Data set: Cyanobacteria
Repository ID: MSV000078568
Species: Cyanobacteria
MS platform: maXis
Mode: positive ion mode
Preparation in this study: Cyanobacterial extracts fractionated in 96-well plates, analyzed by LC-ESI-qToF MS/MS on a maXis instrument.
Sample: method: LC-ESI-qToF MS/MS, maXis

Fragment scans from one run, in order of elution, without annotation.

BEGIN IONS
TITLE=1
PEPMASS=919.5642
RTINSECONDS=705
226.9497 100
249.1111 21
318.2199 19
430.9135 25
453.4803 18
455.2748 22
494.5645 19
553.2498 85
554.2478 39
555.2545 25
592.2352 18
609.2237 20
625.2169 20
640.3029 18
641.2621 21
789.9921 22
903.5792 20
919.5610 70
END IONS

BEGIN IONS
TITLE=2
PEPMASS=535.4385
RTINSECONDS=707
158.9629 3
226.9552 2
270.3147 2
284.2982 5
285.2938 2
333.9564 1
379.9447 1
471.7907 2
479.5340 1
494.5315 2
529.9285 2
532.5401 2
532.6166 1
532.8622 1
533.3288 2
533.5416 2
533.5825 4
535.4355 100
END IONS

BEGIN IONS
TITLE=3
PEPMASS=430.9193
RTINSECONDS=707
131.8513 9
132.9974 8
139.1340 6
158.0973 8
158.9667 14
184.8847 6
186.0339 7
201.0402 7
226.9516 100
227.9544 11
228.9578 7
294.9406 9
311.2903 7
345.2448 6
428.3116 6
428.3765 11
428.4824 6
429.3246 18
END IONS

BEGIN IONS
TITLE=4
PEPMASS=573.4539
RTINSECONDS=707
123.1556 6
158.9693 6
159.0898 6
193.1585 5
226.9535 9
269.2086 6
306.3159 5
331.3900 6
371.1552 7
372.1720 7
438.1599 5
477.9987 5
503.4061 100
504.4110 36
505.4202 13
570.5201 6
571.4222 11
573.4512 54
END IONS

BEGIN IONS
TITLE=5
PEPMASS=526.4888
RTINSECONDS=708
109.1021 2
151.1511 2
171.1368 3
193.1957 4
217.1942 4
226.9542 2
235.2049 6
253.2215 3
254.2203 2
270.3144 4
271.3138 2
320.8741 2
481.4258 12
482.4315 5
522.5948 7
523.6011 100
524.6035 33
526.4824 55
END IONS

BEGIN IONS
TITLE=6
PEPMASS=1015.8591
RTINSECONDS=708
503.4081 100
504.4118 39
505.4154 6
506.4120 1
535.4337 41
536.4377 12
537.4402 3
537.5790 1
END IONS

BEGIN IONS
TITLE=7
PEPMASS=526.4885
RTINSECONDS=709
109.1015 2
137.1332 3
175.1470 2
211.2077 2
217.1985 3
218.1975 2
225.2215 2
235.2070 8
236.2080 2
253.2144 8
271.3212 3
481.4264 11
482.4265 5
522.5944 7
523.6014 100
524.6033 26
524.8654 3
526.4838 60
END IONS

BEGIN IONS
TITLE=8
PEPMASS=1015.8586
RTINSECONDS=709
226.9485 1
275.1942 1
503.4075 100
504.4105 32
505.4140 6
506.4099 2
507.4330 1
535.4326 35
536.4366 17
536.5892 1
537.4389 3
537.6169 1
END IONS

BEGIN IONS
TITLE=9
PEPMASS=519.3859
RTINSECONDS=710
47.0705 5
90.9853 6
243.9436 7
251.1568 5
268.3032 8
270.3141 50
333.1491 5
334.8987 5
375.2533 6
451.2281 5
481.3238 5
516.3541 7
516.4169 6
516.5018 7
517.2980 5
517.3654 9
517.5257 7
519.3821 100
END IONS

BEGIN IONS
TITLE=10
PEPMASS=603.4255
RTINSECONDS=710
122.0968 13
124.0848 3
125.1055 3
158.9634 5
173.0227 3
189.0480 3
226.9521 5
284.2944 5
324.3339 3
503.4058 9
504.4084 4
535.4323 100
536.2830 4
536.4370 23
536.9514 3
537.4355 10
583.4528 3
600.4702 4
END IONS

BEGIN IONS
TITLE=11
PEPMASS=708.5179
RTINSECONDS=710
158.9639 20
226.9516 22
439.2060 36
495.2666 100
496.2713 43
497.2783 12
503.4117 13
551.3278 65
552.3257 19
553.3325 12
607.3927 18
608.3956 11
609.3954 12
663.4517 67
664.4568 46
704.8031 8
706.4838 9
708.5125 88
END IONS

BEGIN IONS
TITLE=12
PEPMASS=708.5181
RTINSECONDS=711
226.9526 13
371.1599 5
383.1342 6
439.2025 24
440.2086 13
495.2662 100
496.2662 34
497.2676 8
551.3271 56
552.3290 21
553.3345 7
607.3878 17
608.3941 11
663.4524 66
664.4597 34
665.4545 14
705.4912 7
708.5115 88
END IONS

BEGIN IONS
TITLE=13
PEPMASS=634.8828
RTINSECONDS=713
158.9634 23
216.1041 10
226.9508 100
235.1299 35
296.3214 8
319.2219 8
335.1134 8
362.9265 29
364.9312 8
430.9131 64
431.9106 10
483.5180 10
491.4140 8
503.4095 10
513.2877 10
536.5674 8
569.3113 16
589.3176 10
END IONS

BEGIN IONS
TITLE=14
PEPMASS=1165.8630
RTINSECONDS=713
226.9518 8
245.9358 4
294.9471 4
344.9115 4
430.9157 7
457.2936 4
488.8673 5
498.9049 5
503.2418 6
503.4084 100
504.4092 30
535.4231 5
566.8978 4
641.1434 4
685.4354 19
686.4375 12
1098.2980 4
1165.8517 9
END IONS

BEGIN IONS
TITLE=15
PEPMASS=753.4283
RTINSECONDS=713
157.0952 7
226.9518 8
242.9301 8
245.1406 7
314.9688 7
455.3167 9
495.5654 8
499.3162 8
621.4473 13
685.4370 100
686.4396 46
687.4307 10
688.4396 8
709.3655 13
710.3604 9
713.3953 8
750.4951 11
753.4183 10
END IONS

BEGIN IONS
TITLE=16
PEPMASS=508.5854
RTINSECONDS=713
135.0051 8
201.0878 9
201.9693 7
315.1701 7
390.7461 7
398.3519 7
433.3318 7
439.1596 9
469.3265 13
470.3316 7
471.2428 7
505.4145 28
505.4986 7
506.3066 12
506.4151 19
506.5267 10
506.5580 9
508.5794 100
END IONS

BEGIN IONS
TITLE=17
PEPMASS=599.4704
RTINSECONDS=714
151.0799 6
158.9653 21
226.9485 20
293.2101 9
301.1786 6
311.2816 6
337.9283 6
362.9236 15
430.9128 7
477.3846 7
535.4338 20
557.4156 10
578.4302 6
596.3715 7
596.4283 10
597.3043 6
597.4482 14
599.4651 100
END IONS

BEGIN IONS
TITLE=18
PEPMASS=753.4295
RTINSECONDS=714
94.0645 8
169.0405 7
226.9533 10
271.0799 7
294.9968 7
481.8871 7
487.3900 8
495.2687 7
645.1257 7
685.4338 100
686.0321 8
686.4344 66
687.3594 7
687.4421 13
709.3772 9
751.4504 7
751.5143 8
753.4277 23
END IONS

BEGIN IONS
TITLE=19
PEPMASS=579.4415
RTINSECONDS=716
121.0792 9
214.9442 12
221.1123 9
282.3152 15
312.3428 8
313.2051 8
313.3179 9
338.4003 10
340.3582 9
523.6149 11
536.5745 13
537.5740 11
541.4337 8
543.5197 9
576.9089 12
577.3608 17
577.4460 16
579.4396 100
END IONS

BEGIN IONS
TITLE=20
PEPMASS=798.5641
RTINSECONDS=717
80.1045 9
136.1131 100
137.1072 37
138.1053 9
216.9153 10
226.9502 27
239.2497 9
243.9423 9
252.8793 9
362.9252 10
558.5626 9
563.4047 13
566.8848 15
575.3898 10
592.8835 9
632.4500 9
727.5084 9
794.7803 10
END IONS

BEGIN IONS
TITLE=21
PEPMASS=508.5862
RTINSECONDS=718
127.0330 6
158.9643 5
205.1612 5
206.1544 5
226.2560 5
226.9521 6
256.2607 5
341.2772 5
438.2406 5
439.2436 5
447.3475 5
461.4018 7
467.0061 5
502.4303 5
505.4003 9
506.4192 5
506.5625 14
508.5800 100
END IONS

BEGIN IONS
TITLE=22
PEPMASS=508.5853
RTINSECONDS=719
172.1183 6
228.1010 7
253.2210 7
283.2120 7
283.3192 6
285.3428 6
331.2018 6
357.1759 8
371.1614 12
467.3763 7
469.3878 6
479.2571 7
505.4144 27
506.3331 8
506.4141 21
506.5183 14
506.5634 16
508.5834 100
END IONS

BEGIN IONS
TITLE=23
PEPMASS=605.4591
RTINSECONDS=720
158.9669 16
226.9525 18
282.3155 13
294.9635 10
363.2724 11
419.2838 11
421.9124 10
430.9077 14
469.9269 25
503.4073 14
504.3995 14
522.5964 14
533.4346 10
535.4349 100
535.5788 14
536.4440 22
602.4295 13
603.4258 17
END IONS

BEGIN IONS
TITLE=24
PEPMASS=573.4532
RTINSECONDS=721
122.0909 9
149.1025 9
266.1865 10
304.1910 10
306.1658 9
319.2429 11
342.0899 11
343.2272 8
475.4299 8
503.4056 100
504.4095 41
505.4197 14
519.3204 8
540.8506 8
570.7462 10
571.4336 70
571.5097 9
573.4448 19
END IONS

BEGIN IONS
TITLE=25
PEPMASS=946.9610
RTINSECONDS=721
158.9673 9
200.9496 6
226.9567 20
327.2327 6
362.9316 16
430.9117 9
444.2459 6
466.5320 100
467.5367 45
467.7635 6
468.5392 8
470.2455 7
503.4015 8
522.6051 9
607.3931 8
634.8826 9
660.8196 6
942.6174 6
END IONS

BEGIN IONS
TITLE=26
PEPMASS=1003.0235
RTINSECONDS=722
226.9510 27
294.9357 11
362.9243 10
422.2511 10
430.9182 11
466.5366 11
467.5305 12
494.5630 24
504.4080 8
519.3801 21
522.1407 8
522.5965 100
523.5997 63
524.6094 8
566.8954 13
634.8715 11
657.0444 9
933.9731 9
END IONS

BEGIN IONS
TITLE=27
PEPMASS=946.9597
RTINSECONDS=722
200.9497 15
226.9497 24
328.9126 8
353.2856 11
362.9218 13
414.2128 9
430.9201 12
464.2358 9
466.5355 100
467.5399 65
494.5598 11
503.4131 18
507.1427 9
619.2714 9
814.5452 9
882.6646 10
882.8479 12
945.2835 9
END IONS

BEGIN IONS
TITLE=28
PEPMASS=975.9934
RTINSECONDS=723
158.9638 16
226.9529 49
362.9292 27
430.9103 9
441.3017 7
466.5348 7
467.5435 9
493.3992 10
494.5663 100
495.5681 51
496.5687 7
498.9119 8
504.4214 7
566.8900 10
634.8766 11
702.8599 15
770.8487 6
838.8436 10
END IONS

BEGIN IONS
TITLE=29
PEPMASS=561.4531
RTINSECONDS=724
226.9499 8
259.9150 6
267.2290 8
268.2376 6
307.2080 7
354.3638 6
357.9093 7
518.8082 6
524.2486 9
549.2374 6
557.5146 6
558.5559 32
558.6618 10
559.3766 11
559.3870 12
559.4263 14
559.5186 53
561.4501 100
END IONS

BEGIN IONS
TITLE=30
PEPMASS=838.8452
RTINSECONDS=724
158.9651 11
178.1360 6
226.9510 100
294.9431 14
327.9064 6
362.9284 16
363.9323 8
430.9122 15
494.5626 6
498.9080 8
559.4712 6
566.8937 18
634.8746 7
702.8625 18
703.8784 8
772.4856 6
796.7797 6
835.5622 8
END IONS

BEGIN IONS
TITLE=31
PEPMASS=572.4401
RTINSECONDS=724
109.1034 23
205.1354 26
315.1901 29
336.9232 21
343.2234 24
355.2298 26
371.3581 25
388.8564 21
399.3180 21
425.3609 21
503.4080 36
504.4063 34
569.3090 44
569.3592 21
570.3087 31
570.3541 25
570.7310 25
572.4347 100
END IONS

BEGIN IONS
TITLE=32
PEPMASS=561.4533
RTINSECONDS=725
158.9673 5
197.1422 4
219.0014 3
239.9428 4
280.8785 3
281.2923 3
309.3358 3
330.2493 4
361.2414 4
485.1911 3
487.3811 3
521.3535 5
558.3396 4
558.5568 17
559.3922 8
559.5172 21
559.5635 14
561.4471 100
END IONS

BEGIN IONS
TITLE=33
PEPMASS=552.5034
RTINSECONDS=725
112.0752 8
155.1481 9
161.1369 9
189.1644 9
235.2065 16
238.2236 14
239.2005 8
253.2157 13
254.1810 8
323.1985 8
416.3134 8
464.5174 14
491.4317 8
508.4439 10
510.8063 8
550.5530 17
550.6220 23
552.5002 100
END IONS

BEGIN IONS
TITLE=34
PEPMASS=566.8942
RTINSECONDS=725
90.9742 8
158.9635 39
226.9508 100
254.2889 14
294.9425 20
295.9481 8
300.1674 8
362.9252 56
427.3413 8
430.9127 36
492.5558 12
503.4096 8
510.5589 10
520.5742 9
563.4203 13
563.4563 17
564.4462 13
564.6395 10
END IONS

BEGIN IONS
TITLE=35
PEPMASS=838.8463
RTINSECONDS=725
158.9611 10
226.9519 100
227.9503 11
265.9624 8
275.1279 8
294.9387 14
362.9263 20
430.9149 20
498.9028 17
536.7068 7
566.8884 30
567.8832 13
568.9015 8
634.8726 10
702.8613 13
727.4871 7
770.8528 16
835.3917 7
END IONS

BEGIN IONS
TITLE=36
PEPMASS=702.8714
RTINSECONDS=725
145.1197 8
158.9661 34
159.9719 8
179.0268 8
226.9514 60
271.8990 8
295.1714 10
362.9246 34
430.9137 100
431.9177 13
498.9016 15
566.8941 23
634.8763 13
669.4785 10
698.9910 25
699.4914 20
699.9910 14
700.4841 15
END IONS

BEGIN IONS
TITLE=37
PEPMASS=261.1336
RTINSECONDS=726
113.0570 8
259.1549 6
259.2286 9
259.2842 9
261.1316 100
END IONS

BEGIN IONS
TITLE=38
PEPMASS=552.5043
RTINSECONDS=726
217.1926 7
225.2230 9
235.2075 10
237.2208 7
253.2155 13
255.2306 6
256.2591 7
347.2724 5
352.8990 6
420.7967 7
464.5220 5
507.4387 18
508.4547 10
510.4336 5
549.4492 21
550.4947 7
550.6216 20
552.4999 100
END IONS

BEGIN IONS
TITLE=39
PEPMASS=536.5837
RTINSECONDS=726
240.2731 3
265.9642 8
267.2324 9
268.3308 3
284.2938 17
285.3358 3
331.1797 4
434.1820 4
466.9759 3
489.8084 3
494.5740 4
510.3661 4
518.5637 4
521.4591 3
533.3845 5
533.8204 4
534.5571 6
536.5801 100
END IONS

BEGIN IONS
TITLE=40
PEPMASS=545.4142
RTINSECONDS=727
95.0835 11
135.0052 10
191.1058 30
192.1100 11
201.0880 9
206.1315 11
228.0827 9
267.1151 11
320.2365 9
393.1223 9
445.3376 8
482.2808 9
504.4172 9
505.4001 10
528.4952 9
542.3934 9
542.4351 9
545.4086 100
END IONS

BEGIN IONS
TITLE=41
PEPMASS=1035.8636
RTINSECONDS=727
226.9527 24
309.8999 5
311.2889 6
362.9263 11
362.9725 6
388.8487 6
430.9177 12
494.5603 7
498.8997 5
529.4232 100
530.4254 50
530.5698 6
531.4264 14
531.5008 5
537.5930 5
684.8239 5
1013.6382 5
1035.8680 8
END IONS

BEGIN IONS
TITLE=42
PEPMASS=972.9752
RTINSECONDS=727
158.9610 7
226.9543 52
294.9285 5
311.2643 6
362.9281 19
466.5345 100
467.5381 38
468.5414 12
494.5645 19
495.5755 18
498.9032 5
522.5928 6
566.8776 5
634.8755 7
702.8631 10
770.8459 6
802.7910 6
838.8323 9
END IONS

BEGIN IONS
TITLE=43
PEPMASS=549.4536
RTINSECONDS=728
161.1381 2
193.1279 2
237.2249 2
252.2399 2
254.2260 2
273.1839 2
481.2604 3
482.8052 2
507.4344 5
508.3850 2
541.5036 2
546.3906 3
546.4195 4
546.5958 2
547.3276 2
547.4118 3
547.4467 2
549.4487 100
END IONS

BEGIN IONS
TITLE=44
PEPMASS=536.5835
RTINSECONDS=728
123.1194 6
127.9452 4
237.2196 6
237.2439 4
252.2683 4
254.2815 4
267.2278 12
284.2979 16
354.3800 4
492.5547 8
492.7476 5
505.1145 4
534.3890 4
534.4467 5
534.5009 5
534.5478 4
534.6104 6
536.5786 100
END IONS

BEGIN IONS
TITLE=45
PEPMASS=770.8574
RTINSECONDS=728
129.9907 11
158.9640 39
226.9513 100
263.1302 13
264.1287 15
301.1856 8
362.9252 22
430.9128 48
458.2647 10
498.9062 39
507.2773 8
523.5945 8
566.8895 19
634.8776 21
702.8652 10
702.9122 15
768.5264 10
770.8581 10
END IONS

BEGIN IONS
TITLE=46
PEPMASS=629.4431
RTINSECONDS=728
122.0950 12
226.9539 20
234.1609 9
269.1724 10
277.2150 9
342.3735 11
381.2411 11
464.5165 10
529.4127 27
530.3862 10
560.8842 10
561.4505 100
562.4476 49
594.5134 11
626.4756 10
626.6215 10
627.3941 17
627.4782 14
END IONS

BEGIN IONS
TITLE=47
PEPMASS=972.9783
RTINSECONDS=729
226.9513 91
315.1102 9
362.9286 30
430.9127 13
466.5373 100
467.5391 57
468.5414 15
470.8802 9
494.5652 16
495.5732 9
551.4391 12
566.8914 15
588.4727 9
634.8602 13
702.8680 19
703.8674 9
826.5514 10
838.8405 13
END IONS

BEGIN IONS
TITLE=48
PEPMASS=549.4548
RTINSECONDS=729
213.1216 1
230.9227 1
245.1593 1
253.2152 1
254.2763 1
256.2708 1
257.1277 1
283.2685 1
298.3520 1
319.2465 1
389.1859 1
410.1762 1
506.5691 1
507.4341 1
547.3561 1
547.4168 1
547.8016 1
549.4485 100
END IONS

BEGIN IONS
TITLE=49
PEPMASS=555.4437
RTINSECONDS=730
95.0873 4
126.0992 5
184.8953 4
217.1998 4
226.9487 5
229.1478 6
255.2324 4
282.3013 4
298.3015 5
367.6509 5
552.3536 8
552.4584 14
552.5043 11
553.3775 10
553.4529 5
553.4943 15
553.8870 9
555.4365 100
END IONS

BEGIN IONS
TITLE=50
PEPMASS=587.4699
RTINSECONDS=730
52.9250 9
226.9523 8
245.2217 8
253.2174 7
293.2095 9
307.2567 7
336.3315 9
341.3601 11
373.1704 7
487.0474 8
517.3222 7
522.3772 7
522.6319 7
584.8829 8
585.4506 9
585.5923 11
585.8684 8
587.4641 100
END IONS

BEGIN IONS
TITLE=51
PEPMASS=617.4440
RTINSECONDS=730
144.1002 6
175.1470 6
226.9586 9
280.2452 6
347.2589 5
447.9070 6
546.4376 6
547.5128 7
549.4466 100
550.4482 51
551.4465 10
581.4882 5
599.4410 5
613.6530 5
614.3401 12
615.3348 7
615.4518 9
615.5140 5
END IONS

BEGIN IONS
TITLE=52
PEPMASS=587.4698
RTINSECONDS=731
226.9474 8
238.2350 7
245.1313 6
269.3030 7
277.2548 6
293.2137 5
311.7454 6
340.3629 6
380.8914 6
401.9390 6
430.9129 6
521.5724 6
583.5826 7
584.3546 6
584.4868 9
585.2665 6
585.4562 14
587.4627 100
END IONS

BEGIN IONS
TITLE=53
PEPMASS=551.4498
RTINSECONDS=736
203.9997 3
226.9543 3
268.3014 3
277.1389 3
371.9989 3
430.9367 3
464.5162 5
481.2723 3
482.2763 3
501.9037 3
533.4299 3
535.5690 3
537.9943 4
548.4414 4
549.3005 3
549.4456 39
549.5770 4
551.4425 100
END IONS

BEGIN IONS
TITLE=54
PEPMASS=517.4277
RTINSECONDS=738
158.9614 4
179.0027 6
202.9971 4
226.9505 6
243.9359 9
263.1588 4
268.2716 4
275.1937 4
301.1748 4
331.2986 4
348.1343 4
432.2839 4
508.9723 4
514.5353 7
515.3497 9
515.4020 22
515.5268 7
517.4224 100
END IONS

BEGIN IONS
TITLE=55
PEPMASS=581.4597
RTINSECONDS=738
175.0098 11
226.9536 16
243.9372 11
275.2020 11
282.3153 17
340.3557 18
362.9187 18
477.3898 11
494.5658 11
516.4212 12
537.5781 11
578.3435 18
578.4432 19
578.6705 14
579.3419 18
579.4420 19
579.4976 21
581.4538 100
END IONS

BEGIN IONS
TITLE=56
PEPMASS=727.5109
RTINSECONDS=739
104.1101 7
242.9206 8
243.9453 7
277.1451 6
320.8661 7
347.2660 7
388.8437 6
420.8904 7
430.9117 9
430.9608 8
498.8965 9
685.4323 100
686.3494 6
686.4392 54
687.4418 11
688.4539 10
725.5355 8
727.5108 18
END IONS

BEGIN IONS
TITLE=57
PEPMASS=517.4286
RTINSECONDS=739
243.9431 5
268.2618 5
268.8652 4
270.3029 5
275.2003 4
287.1838 5
288.1992 4
362.9300 7
372.7202 4
379.9127 4
381.0890 4
385.1726 4
439.3719 6
474.3172 5
514.5250 6
515.3474 13
515.4074 22
517.4221 100
END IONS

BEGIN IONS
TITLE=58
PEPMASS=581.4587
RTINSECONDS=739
225.1462 5
226.9550 9
254.2829 8
282.3148 17
284.2940 5
340.3570 21
431.3492 5
492.5519 10
493.5486 5
515.1240 5
517.4166 6
536.5784 7
578.3693 5
578.6415 5
579.4418 11
579.4919 21
579.5977 7
581.4534 100
END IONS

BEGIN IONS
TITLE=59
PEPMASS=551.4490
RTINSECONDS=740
151.1164 5
158.9639 5
268.3009 4
298.3317 4
304.9582 5
310.3479 4
326.2250 5
464.5120 4
508.5385 7
514.5189 4
537.6472 5
548.3451 5
548.4266 9
549.3013 5
549.3380 5
549.4469 100
549.9130 6
551.4424 21
END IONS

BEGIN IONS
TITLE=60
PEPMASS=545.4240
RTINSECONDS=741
183.9763 1
226.9468 1
260.8847 1
270.9787 1
275.2077 1
293.2161 2
295.2296 1
344.1432 1
361.2380 3
362.2418 2
431.3786 1
476.3850 1
482.2672 1
482.3803 1
542.4227 1
543.3323 1
543.4367 2
545.4177 100
END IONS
